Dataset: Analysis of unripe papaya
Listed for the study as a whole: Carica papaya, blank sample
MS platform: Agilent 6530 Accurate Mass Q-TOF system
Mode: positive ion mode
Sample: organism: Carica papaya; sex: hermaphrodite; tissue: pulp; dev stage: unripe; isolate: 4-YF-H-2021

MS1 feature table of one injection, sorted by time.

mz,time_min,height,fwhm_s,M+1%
741.630,39.21,1.2e3,18,-
698.586,39.22,1.8e3,18,-
686.196,39.22,1.7e3,27,-
172.098,39.24,1.8e3,3,-
502.406,39.26,1.5e3,15,-
568.469,39.27,1.3e3,2,-
449.325,39.27,1.3e3,6,41
550.622,39.27,1.3e3,12,-
115.085,39.28,2.6e3,147,-
244.187,39.29,1.3e3,4,-
155.151,39.29,1.5e3,3,-
610.571,39.29,1.3e3,11,60
226.178,39.31,1.9e3,28,-
447.349,39.31,1.3e3,8,-
524.454,39.32,1.3e3,5,-
312.359,39.32,1.4e3,16,-
452.318,39.34,1.3e3,3,-
449.333,39.35,1.2e3,7,-
377.266,39.36,3.6e3,24,-
516.421,39.36,1.4e3,27,28
155.147,39.36,1.3e3,3,-
230.245,39.37,1.4e3,16,-
155.150,39.38,1.4e3,2,-
449.329,39.39,1.4e3,2,-
480.422,39.40,1.7e3,9,31
663.463,39.42,1.2e3,8,-
436.394,39.42,2.2e3,10,36
392.367,39.47,2.0e3,12,-
761.576,39.47,1.4e3,11,-
759.216,39.48,1.4e3,70,-
449.343,39.52,2.3e3,7,-
447.343,39.52,1.4e3,9,-
528.415,39.54,1.2e3,17,-
122.095,39.54,1.4e3,51,-
171.147,39.55,2.6e3,169,-
663.461,39.56,1.3e3,5,-
130.049,39.57,1.4e3,7,-
444.567,39.58,1.4e3,3,-
447.342,39.59,1.3e3,2,-
487.432,39.59,1.2e3,15,-
